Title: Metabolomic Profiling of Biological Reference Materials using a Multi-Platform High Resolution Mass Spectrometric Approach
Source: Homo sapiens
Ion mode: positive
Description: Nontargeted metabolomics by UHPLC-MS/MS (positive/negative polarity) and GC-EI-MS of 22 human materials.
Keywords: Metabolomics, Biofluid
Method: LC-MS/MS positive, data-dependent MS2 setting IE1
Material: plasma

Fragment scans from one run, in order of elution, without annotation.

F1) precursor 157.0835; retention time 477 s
pk 157.0836 1000
pk 115.9641 912
pk 133.9750 363
pk 74.9375 270
pk 92.9481 116
pk 126.9552 86
pk 56.9651 69
pk 53.9395 52
pk 144.9662 52
pk 113.1076 39
pk 110.9587 39
pk 72.9373 32
pk 90.9478 31
pk 113.9638 30
pk 61.9926 22
pk 57.9984 21

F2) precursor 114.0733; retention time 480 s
pk 72.9371 1000
pk 90.9477 650
pk 91.0574 263
pk 108.9583 158
pk 73.0468 66
pk 72.0808 39

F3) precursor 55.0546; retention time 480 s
pk 55.0546 1000
pk 53.0389 346
pk 53.0026 147
pk 51.0233 17

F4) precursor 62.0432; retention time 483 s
pk 62.0433 1000
pk 59.5214 124
pk 57.4416 36
pk 56.7038 34

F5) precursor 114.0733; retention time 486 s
pk 72.9371 1000
pk 90.9477 637
pk 91.0573 373
pk 108.9583 169
pk 73.0468 88
pk 72.0808 57

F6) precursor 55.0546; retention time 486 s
pk 55.0546 1000
pk 53.0390 374
pk 53.0026 147
pk 51.0233 23
pk 53.0138 20

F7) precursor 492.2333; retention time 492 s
pk 492.2323 1000
pk 278.1012 261
pk 215.1392 176
pk 70.0652 103
pk 393.1650 80
pk 426.2452 64
pk 227.1139 38
pk 212.7917 35
pk 50.9336 27

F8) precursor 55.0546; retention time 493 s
pk 55.0546 1000
pk 53.0389 418
pk 53.0025 179
pk 53.0137 23
pk 51.0233 14

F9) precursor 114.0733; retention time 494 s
pk 72.9371 1000
pk 90.9477 649
pk 91.0573 300
pk 108.9583 175
pk 73.0467 71
pk 72.0808 52

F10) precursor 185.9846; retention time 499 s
pk 163.0345 1000
pk 126.0549 985
pk 114.0550 882
pk 113.9636 603
pk 85.0280 576
pk 140.1433 485
pk 168.0471 485
pk 121.1320 351
pk 121.8660 346
pk 154.1340 335
pk 61.0756 333

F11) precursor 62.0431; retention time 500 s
pk 62.0432 1000
pk 59.5215 51
pk 51.6958 40
pk 58.5173 36
pk 56.3808 32

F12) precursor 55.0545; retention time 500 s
pk 55.0546 1000
pk 53.0389 367
pk 53.0026 168
pk 51.0233 18

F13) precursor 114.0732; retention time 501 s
pk 72.9372 1000
pk 90.9477 633
pk 91.0574 324
pk 108.9583 149
pk 73.0468 72
pk 72.0808 41

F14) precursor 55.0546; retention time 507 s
pk 55.0546 1000
pk 53.0389 420
pk 53.0026 185
pk 51.0233 21

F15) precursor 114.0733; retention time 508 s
pk 72.9372 1000
pk 90.9477 640
pk 91.0574 346
pk 108.9583 158
pk 73.0468 74
pk 72.0808 41

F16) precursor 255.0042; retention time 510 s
pk 209.0118 1000
pk 113.0583 567
pk 255.0041 57
pk 98.0601 51
pk 83.0213 38
pk 164.0295 38
pk 170.1372 37

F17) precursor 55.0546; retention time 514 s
pk 55.0546 1000
pk 53.0390 434
pk 53.0025 178
pk 51.0233 20

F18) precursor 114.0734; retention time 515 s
pk 72.9372 1000
pk 90.9477 631
pk 91.0574 427
pk 108.9583 161
pk 73.0469 98
pk 72.0808 51
pk 70.0652 25
pk 68.0496 20

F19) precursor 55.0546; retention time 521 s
pk 55.0546 1000
pk 53.0390 387
pk 53.0026 174
pk 51.0233 18

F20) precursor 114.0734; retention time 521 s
pk 72.9371 1000
pk 90.9477 652
pk 91.0573 460
pk 108.9583 167
pk 73.0468 101
pk 72.0808 64
pk 79.0542 25

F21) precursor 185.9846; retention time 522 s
pk 114.0553 1000
pk 126.0549 950
pk 85.0284 841
pk 111.0817 478
pk 63.9818 461
pk 79.1084 458
pk 72.0807 417

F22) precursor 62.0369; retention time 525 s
pk 62.0369 1000
pk 59.5214 195
pk 52.7407 66
pk 51.2410 54
pk 50.2576 52

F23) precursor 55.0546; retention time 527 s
pk 55.0546 1000
pk 53.0389 390
pk 53.0026 171
pk 51.0231 8

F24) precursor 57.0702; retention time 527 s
pk 53.0026 1000
pk 53.9979 294

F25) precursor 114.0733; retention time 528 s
pk 72.9371 1000
pk 90.9477 618
pk 91.0574 496
pk 108.9583 163
pk 73.0468 113
pk 72.0808 59
pk 79.0543 22

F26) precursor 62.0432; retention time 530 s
pk 62.0432 1000
pk 59.5213 134
pk 56.5232 41

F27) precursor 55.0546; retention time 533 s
pk 55.0546 1000
pk 53.0389 411
pk 53.0026 169
pk 51.0232 9

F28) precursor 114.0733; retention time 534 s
pk 72.9372 1000
pk 90.9477 648
pk 91.0573 521
pk 108.9583 170
pk 73.0468 120
pk 72.0808 54

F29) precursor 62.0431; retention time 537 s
pk 62.0432 1000
pk 59.5213 46
pk 50.8603 42
pk 52.0742 38
pk 50.4866 36

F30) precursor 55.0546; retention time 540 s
pk 55.0546 1000
pk 53.0389 392
pk 53.0025 198
pk 51.0232 14

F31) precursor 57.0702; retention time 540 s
pk 53.0026 1000

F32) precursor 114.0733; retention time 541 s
pk 72.9371 1000
pk 90.9477 664
pk 91.0574 563
pk 108.9583 162
pk 73.0468 134
pk 72.0808 66
pk 86.0712 22
pk 68.0497 20

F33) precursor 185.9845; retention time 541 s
pk 126.0552 1000
pk 114.0553 745
pk 85.0286 423

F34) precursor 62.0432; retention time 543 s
pk 62.0433 1000
pk 59.5213 103
pk 59.9726 38

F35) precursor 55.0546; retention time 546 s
pk 55.0546 1000
pk 53.0390 380
pk 53.0026 174
pk 51.0233 16

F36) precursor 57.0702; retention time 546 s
pk 53.0026 1000

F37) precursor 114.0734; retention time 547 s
pk 72.9372 1000
pk 90.9477 696
pk 91.0574 653
pk 108.9584 163
pk 73.0468 151
pk 72.0808 75
pk 86.0712 21

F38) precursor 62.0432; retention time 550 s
pk 62.0432 1000
pk 59.5214 128
pk 57.3420 41
pk 50.4697 33

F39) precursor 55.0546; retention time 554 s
pk 55.0545 1000
pk 53.0389 413
pk 53.0025 191
pk 51.0233 19

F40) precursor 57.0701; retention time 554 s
pk 53.0026 1000

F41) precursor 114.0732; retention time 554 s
pk 72.9371 1000
pk 91.0573 772
pk 90.9476 659
pk 73.0468 181
pk 108.9583 170
pk 72.0808 83
pk 71.0291 30
pk 86.0711 24
pk 80.0344 21

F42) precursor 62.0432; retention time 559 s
pk 62.0433 1000
pk 59.5214 103
pk 58.9981 45
pk 50.4094 41
pk 50.5226 38
pk 57.6862 37
pk 50.2805 37
pk 52.5021 37
pk 52.8351 35

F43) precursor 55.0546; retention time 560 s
pk 55.0546 1000
pk 53.0389 390
pk 53.0026 179
pk 51.0233 18

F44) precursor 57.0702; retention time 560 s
pk 53.0027 1000

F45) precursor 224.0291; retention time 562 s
pk 224.0293 1000
pk 199.0448 115
pk 156.9971 111
pk 139.9824 58
pk 180.0394 46
pk 197.0293 38
pk 181.1714 35
pk 73.1079 32
pk 85.0439 31

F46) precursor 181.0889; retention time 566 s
pk 181.0888 1000
pk 155.0902 397
pk 137.0798 284
pk 116.9718 136
pk 124.0765 40
pk 139.9888 39
pk 124.0507 29
pk 111.9683 23
pk 152.0906 21
pk 153.0740 20
pk 135.0808 19
pk 151.0461 18
pk 141.0236 16
pk 97.9219 15
pk 72.9842 14

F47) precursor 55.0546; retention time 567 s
pk 55.0546 1000
pk 53.0390 384
pk 53.0026 150
pk 51.0233 11
pk 50.0591 9

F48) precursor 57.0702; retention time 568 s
pk 53.0025 1000

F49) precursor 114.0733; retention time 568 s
pk 72.9371 1000
pk 91.0574 723
pk 90.9477 673
pk 73.0468 180
pk 108.9583 173
pk 72.0808 69
pk 71.0291 42
pk 69.0700 37
pk 93.0367 22
pk 68.0496 22
pk 80.0344 21

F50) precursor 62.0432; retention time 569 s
pk 62.0432 1000
pk 59.5214 97
pk 56.8901 36

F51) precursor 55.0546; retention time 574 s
pk 55.0546 1000
pk 53.0389 402
pk 53.0026 189
pk 51.0233 20

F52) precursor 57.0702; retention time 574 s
pk 53.0025 1000

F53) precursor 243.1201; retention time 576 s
pk 243.1199 1000
pk 86.0962 102
pk 197.1281 91
pk 132.1017 91
pk 84.0443 54
pk 124.1180 33
pk 230.8247 30
pk 84.1059 26

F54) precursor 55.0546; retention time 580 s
pk 55.0546 1000
pk 53.0390 396
pk 53.0026 180
pk 51.0233 18

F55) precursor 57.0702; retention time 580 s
pk 53.0026 1000

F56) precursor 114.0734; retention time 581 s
pk 72.9372 1000
pk 91.0574 860
pk 90.9477 645
pk 73.0468 215
pk 108.9583 152
pk 72.0808 91
pk 71.0291 36
pk 79.0210 24
pk 86.0712 23
pk 68.0496 21
pk 93.0365 21

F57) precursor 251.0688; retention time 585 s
pk 251.0687 1000
pk 123.0276 298
pk 124.0310 232
pk 210.1104 99
pk 205.0763 66
pk 121.0315 48
pk 111.0872 33
pk 128.0451 32
pk 124.0393 30
pk 129.0493 24
pk 171.0850 20
pk 110.0843 19
pk 223.0747 18
pk 122.0347 16
pk 141.8760 13
pk 190.7786 13

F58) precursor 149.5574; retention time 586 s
pk 121.0283 1000
pk 122.0191 764
pk 125.9609 495
pk 105.9630 468
pk 130.9662 380
pk 99.0031 342
pk 107.9504 299
pk 108.9040 290
pk 132.0035 269
pk 65.0386 267
pk 140.9508 243
pk 127.0356 209
pk 113.9638 208
pk 105.1066 147

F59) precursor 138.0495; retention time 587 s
pk 128.9507 1000
pk 55.9347 871
pk 91.1132 256
pk 88.9683 208
pk 96.0887 65
pk 121.0287 52
pk 70.9581 52
pk 114.9710 47
pk 106.9793 47
pk 82.0734 42
pk 72.9373 32
pk 60.0217 28
pk 113.9638 27
pk 117.8393 27
pk 95.0857 26
pk 86.0177 26
pk 97.8930 25

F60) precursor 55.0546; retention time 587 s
pk 55.0546 1000
pk 53.0390 336
pk 53.0026 178
pk 51.0234 16

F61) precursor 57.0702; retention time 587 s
pk 53.0025 1000

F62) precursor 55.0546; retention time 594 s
pk 55.0546 1000
pk 53.0390 363
pk 53.0026 173
pk 51.0233 17

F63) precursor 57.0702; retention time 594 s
pk 53.0026 1000
